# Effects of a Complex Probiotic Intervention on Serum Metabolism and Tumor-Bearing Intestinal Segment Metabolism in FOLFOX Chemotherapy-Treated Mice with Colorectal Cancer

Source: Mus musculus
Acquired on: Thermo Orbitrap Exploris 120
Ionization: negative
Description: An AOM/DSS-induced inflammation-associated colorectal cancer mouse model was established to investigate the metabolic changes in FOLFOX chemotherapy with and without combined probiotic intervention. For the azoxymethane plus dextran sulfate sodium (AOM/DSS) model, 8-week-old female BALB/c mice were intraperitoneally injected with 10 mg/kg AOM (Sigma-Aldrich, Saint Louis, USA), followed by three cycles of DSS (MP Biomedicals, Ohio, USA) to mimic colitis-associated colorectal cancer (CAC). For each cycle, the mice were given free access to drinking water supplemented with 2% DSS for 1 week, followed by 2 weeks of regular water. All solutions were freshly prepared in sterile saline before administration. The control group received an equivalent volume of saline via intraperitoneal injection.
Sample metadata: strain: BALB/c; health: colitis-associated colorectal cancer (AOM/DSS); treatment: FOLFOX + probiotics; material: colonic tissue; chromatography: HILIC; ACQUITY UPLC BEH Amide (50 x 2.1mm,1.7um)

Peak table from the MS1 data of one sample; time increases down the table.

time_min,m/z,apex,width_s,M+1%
2.93,523.017,1.9e5,5,28
2.93,425.038,1.9e5,6,32
2.93,399.955,1.9e5,7,-
2.93,206.974,1.8e5,8,-
2.93,538.993,1.5e5,7,30
2.93,368.005,1.5e5,6,-
2.93,465.983,1.5e5,6,-
2.93,443.990,1.5e5,6,-
2.93,346.010,1.4e5,6,31
2.93,235.953,1.3e5,8,-
2.93,447.033,1.3e5,6,-
2.93,377.965,9.9e4,6,-
2.93,295.227,7.9e4,81,-
2.93,620.995,7.8e4,6,-
2.93,507.041,7.7e4,5,-
2.93,305.022,7.2e4,6,-
2.93,101.980,6.8e4,7,-
2.93,525.992,6.8e4,4,-
2.93,545.011,6.6e4,6,-
2.93,428.013,6.4e4,4,-
2.93,623.967,5.5e4,4,-
2.93,484.932,5.0e4,5,-
2.93,622.964,5.0e4,3,-
2.95,286.002,2.7e5,7,-
2.95,247.093,2.6e5,3,-
2.95,176.980,8.1e4,8,-
2.95,223.081,6.8e4,3,-
2.95,376.085,5.7e4,3,-
2.96,287.051,6.8e5,3,-
2.96,236.051,1.8e5,10,-
2.96,244.129,1.4e5,3,-
2.96,270.083,1.2e5,6,-
2.96,116.972,7.8e4,6,-
2.96,237.091,7.4e4,3,-
2.97,272.044,2.2e5,3,-
2.97,338.069,2.0e5,3,-
2.97,354.045,1.7e5,3,-
2.97,223.019,1.5e5,8,-
2.97,436.047,1.4e5,3,-
2.97,277.216,1.3e5,128,-
2.97,196.058,9.6e4,3,-
2.97,166.983,8.1e4,10,-
2.97,594.035,7.2e4,3,-
2.97,96.969,7.2e4,9,-
2.97,512.030,6.7e4,7,-
2.97,454.997,6.6e4,3,-
2.97,173.104,6.0e4,7,-
2.97,536.999,5.6e4,3,-
2.98,143.991,6.4e5,7,-
2.98,452.022,1.1e5,3,-
2.98,534.024,9.2e4,3,-
2.98,317.953,7.6e4,6,-
2.98,201.012,6.1e4,10,-
2.99,278.928,5.0e5,3,-
2.99,478.982,3.3e5,7,23
2.99,314.979,3.3e5,9,-
2.99,497.931,2.0e5,3,-
2.99,576.959,1.5e5,3,-
2.99,360.931,1.5e5,2,-
2.99,415.930,1.2e5,2,-
2.99,300.999,1.1e5,7,-
2.99,281.902,1.1e5,2,-
2.99,554.967,9.2e4,2,-
2.99,579.933,7.7e4,5,-
2.99,452.948,7.2e4,3,-
3.00,412.955,3.3e5,18,-
3.00,510.932,2.2e5,15,-
3.00,212.032,1.3e5,4,-
3.00,300.003,8.7e4,21,-
3.00,215.006,6.4e4,3,-
3.01,116.035,5.9e5,5,-
3.01,189.087,1.0e5,3,-
3.01,828.820,9.9e4,10,-
3.01,120.048,8.7e4,6,-
3.01,100.040,5.1e4,7,-
3.03,689.782,3.1e5,7,65
3.03,171.077,2.6e5,7,-
3.03,606.861,1.8e5,4,-
3.03,758.741,1.6e5,4,64
3.03,742.777,1.4e5,5,-
3.03,984.703,1.2e5,3,-
3.03,746.824,1.2e5,8,-
3.03,750.754,1.0e5,5,-
3.03,657.788,8.5e4,4,-
3.03,858.700,8.4e4,3,87
3.03,379.224,8.2e4,3,-
3.03,751.745,7.9e4,7,-
3.03,353.208,7.0e4,4,-
3.03,608.799,6.9e4,4,-
3.03,749.760,6.0e4,4,-
3.03,454.898,5.9e4,3,-
3.03,278.087,5.8e4,16,-
3.03,214.048,5.8e4,3,-
3.04,648.851,6.7e5,5,13
3.04,784.786,4.9e5,4,18
3.04,550.875,4.6e5,5,17
3.04,142.975,4.5e5,5,-
3.04,114.980,4.2e5,8,-
3.04,548.897,4.0e5,4,-
3.04,786.762,4.0e5,5,45
